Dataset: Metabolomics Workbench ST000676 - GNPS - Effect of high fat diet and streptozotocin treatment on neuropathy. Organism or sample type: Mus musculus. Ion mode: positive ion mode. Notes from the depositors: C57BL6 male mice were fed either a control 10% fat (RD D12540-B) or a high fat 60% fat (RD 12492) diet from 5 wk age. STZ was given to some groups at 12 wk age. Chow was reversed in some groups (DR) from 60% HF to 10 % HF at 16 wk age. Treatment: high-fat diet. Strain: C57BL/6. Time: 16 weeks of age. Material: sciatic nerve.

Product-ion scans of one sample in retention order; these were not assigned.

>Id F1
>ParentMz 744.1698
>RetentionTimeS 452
# mass/charge	abundance
184.073	68
339.279	32
339.294	30
340.289	50
340.309	12
354.303	16
354.319	4
390.278	17
391.279	13
404.295	26
405.281	9
405.293	41
406.314	18
462.297	23
564.526	10
602.535	11
602.554	52
603.513	8
603.536	100
725.565	6
726.525	24
734.506	24
END

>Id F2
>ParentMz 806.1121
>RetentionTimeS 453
# mass/charge	abundance
184.073	100
392.293	19
393.291	17
413.306	29
414.309	44
415.303	4
417.329	5
606.552	4
664.561	6
664.586	13
665.572	4
747.611	6
747.642	4
788.644	7
END

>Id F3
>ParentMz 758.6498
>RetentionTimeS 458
# mass/charge	abundance
184.073	8
284.294	4
578.587	57
596.598	100
758.644	84
END

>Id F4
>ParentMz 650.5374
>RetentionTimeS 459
# mass/charge	abundance
262.257	24
353.271	34
379.286	32
407.307	8
545.464	21
573.479	12
573.505	9
614.579	16
614.605	17
632.595	100
632.636	7
632.667	6
633.514	6
650.536	83
END

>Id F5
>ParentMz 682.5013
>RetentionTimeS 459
# mass/charge	abundance
496.266	6
497.274	7
552.331	7
553.335	12
608.396	5
609.397	21
664.457	5
665.461	100
END

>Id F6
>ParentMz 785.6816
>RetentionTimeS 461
# mass/charge	abundance
184.073	51
604.603	14
605.603	62
622.613	20
623.614	100
767.660	7
END

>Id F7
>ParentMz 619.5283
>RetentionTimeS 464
# mass/charge	abundance
177.162	2
335.257	2
337.278	4
339.295	9
381.330	3
509.485	3
527.480	6
545.499	3
601.514	41
601.544	16
602.597	4
617.599	3
619.533	100
END

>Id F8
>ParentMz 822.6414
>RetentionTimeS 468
# mass/charge	abundance
184.074	2
264.270	4
624.611	6
642.620	17
660.633	3
804.670	42
822.650	100
END

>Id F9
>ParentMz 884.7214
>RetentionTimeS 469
# mass/charge	abundance
184.073	3
685.632	19
699.631	5
783.665	9
808.648	2
808.694	3
884.729	100
END

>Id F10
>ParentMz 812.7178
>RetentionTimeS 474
# mass/charge	abundance
264.269	11
265.272	10
613.612	4
614.616	13
630.620	6
631.623	14
632.626	39
650.637	7
794.679	100
END

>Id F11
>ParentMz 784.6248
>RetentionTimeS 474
# mass/charge	abundance
264.269	20
282.280	4
586.593	22
604.604	60
622.615	11
766.656	100
END

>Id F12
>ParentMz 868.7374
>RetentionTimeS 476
# mass/charge	abundance
59.063	3
264.269	3
612.608	3
630.619	11
648.628	2
792.672	27
810.681	8
868.734	100
END

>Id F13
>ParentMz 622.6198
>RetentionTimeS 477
# mass/charge	abundance
264.268	39
282.276	6
586.590	7
604.601	100
622.613	50
END

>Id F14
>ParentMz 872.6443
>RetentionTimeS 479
# mass/charge	abundance
184.073	11
687.626	100
813.686	5
814.684	58
END

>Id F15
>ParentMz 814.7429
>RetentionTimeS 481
# mass/charge	abundance
184.073	41
185.076	8
264.269	13
604.603	7
616.603	35
618.618	5
634.614	47
652.639	10
796.667	100
END

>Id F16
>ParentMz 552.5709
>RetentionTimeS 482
# mass/charge	abundance
240.273	3
264.259	4
264.275	5
268.299	35
268.322	2
284.292	11
534.495	5
534.553	36
534.580	6
535.458	5
552.578	100
END

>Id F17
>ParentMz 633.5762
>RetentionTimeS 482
# mass/charge	abundance
137.130	2
615.599	5
615.620	5
633.582	100
END

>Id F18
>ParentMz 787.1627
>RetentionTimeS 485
# mass/charge	abundance
184.074	5
284.294	8
340.359	5
606.619	80
607.620	11
624.629	100
625.634	22
END

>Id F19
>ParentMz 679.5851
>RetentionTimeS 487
# mass/charge	abundance
59.062	8
263.240	6
379.284	21
380.287	29
381.300	50
382.304	58
407.317	50
408.319	73
410.335	4
573.496	19
574.491	100
578.604	4
602.524	28
661.636	10
662.540	21
END

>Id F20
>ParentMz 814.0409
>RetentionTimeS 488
# mass/charge	abundance
184.073	100
632.632	8
633.638	45
650.644	11
651.648	70
795.676	9
END

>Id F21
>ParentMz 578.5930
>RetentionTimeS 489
# mass/charge	abundance
266.284	21
284.295	5
312.323	6
560.578	27
578.586	100
END

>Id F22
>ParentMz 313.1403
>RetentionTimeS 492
# mass/charge	abundance
65.041	5
84.082	5
91.056	75
149.024	100
205.085	35
211.146	7
296.196	6
296.216	4
313.140	24
END

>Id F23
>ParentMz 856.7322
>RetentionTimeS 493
# mass/charge	abundance
264.269	3
339.287	3
395.354	4
618.622	4
657.642	3
658.641	12
659.596	10
674.650	3
675.649	3
676.653	15
677.612	3
694.666	5
780.678	10
838.706	60
856.726	100
END

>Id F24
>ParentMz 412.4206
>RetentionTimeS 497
# mass/charge	abundance
72.082	2
324.327	38
341.359	6
395.395	19
412.426	100
END

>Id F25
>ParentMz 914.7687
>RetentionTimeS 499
# mass/charge	abundance
184.073	6
264.266	5
632.631	18
794.688	34
812.696	25
855.575	10
856.677	95
914.764	100
END

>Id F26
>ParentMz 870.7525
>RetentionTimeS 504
# mass/charge	abundance
59.063	3
184.073	2
264.268	4
614.622	4
632.633	15
650.640	3
794.686	35
812.695	11
870.746	100
END

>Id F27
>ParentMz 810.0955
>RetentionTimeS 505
# mass/charge	abundance
184.078	7
264.270	23
282.274	8
390.262	7
390.280	20
391.300	7
392.292	26
419.352	86
421.371	31
520.449	8
574.495	12
630.591	8
630.620	33
630.659	13
648.642	13
669.602	6
669.627	50
791.635	5
792.665	100
792.724	14
794.682	35
END

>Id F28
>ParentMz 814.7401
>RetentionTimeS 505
# mass/charge	abundance
184.073	5
264.269	11
265.272	10
615.626	4
616.632	13
632.635	6
633.638	14
634.642	43
652.657	12
796.694	100
END

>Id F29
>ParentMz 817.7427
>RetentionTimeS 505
# mass/charge	abundance
184.073	100
185.076	42
186.077	16
799.696	14
815.088	8
END

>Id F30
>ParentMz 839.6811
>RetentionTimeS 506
# mass/charge	abundance
184.073	1
264.269	2
265.271	1
641.639	3
655.619	2
656.624	6
658.651	1
659.651	8
677.665	1
779.610	3
780.614	13
821.706	24
839.692	100
END

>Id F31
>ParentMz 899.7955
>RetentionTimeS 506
# mass/charge	abundance
184.072	7
614.619	2
632.639	10
714.647	14
794.686	31
812.695	22
839.670	5
839.707	8
841.720	55
899.793	100
END

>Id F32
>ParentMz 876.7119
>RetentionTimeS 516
# mass/charge	abundance
184.072	8
504.346	4
689.634	4
690.648	14
691.650	65
818.664	100
END

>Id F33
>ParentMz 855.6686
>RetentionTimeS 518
# mass/charge	abundance
184.073	9
713.650	3
714.643	35
807.589	6
844.679	59
855.673	100
END

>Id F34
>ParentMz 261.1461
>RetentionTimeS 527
# mass/charge	abundance
98.977	100
99.980	27
140.003	11
141.005	40
159.016	17
159.028	9
159.040	13
159.998	9
160.030	19
160.041	9
201.027	33
201.070	25
219.046	5
END

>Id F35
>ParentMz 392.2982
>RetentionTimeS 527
# mass/charge	abundance
149.023	100
150.026	50
167.034	13
168.038	7
279.160	5
280.163	7
END

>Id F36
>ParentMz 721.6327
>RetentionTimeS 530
# mass/charge	abundance
59.062	7
421.331	39
422.334	52
423.347	35
424.349	47
601.521	18
602.522	100
606.549	18
704.566	6
704.598	14
END

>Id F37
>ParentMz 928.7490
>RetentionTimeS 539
# mass/charge	abundance
184.073	6
868.606	17
870.696	100
928.757	36
END

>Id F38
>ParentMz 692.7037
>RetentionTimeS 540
# mass/charge	abundance
59.062	6
301.143	4
413.263	3
414.266	11
577.516	52
634.651	4
692.698	100
END

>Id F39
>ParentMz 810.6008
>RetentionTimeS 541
# mass/charge	abundance
184.074	4
264.270	6
282.274	2
519.442	2
523.460	2
549.467	2
549.495	7
551.506	3
565.483	2
577.519	9
595.474	2
599.500	3
605.560	2
612.604	3
625.513	2
627.530	4
630.619	12
648.628	6
751.518	3
751.543	3
792.674	33
793.651	2
810.603	100
END

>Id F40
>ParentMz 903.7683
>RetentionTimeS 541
# mass/charge	abundance
184.072	7
718.677	11
845.684	100
END
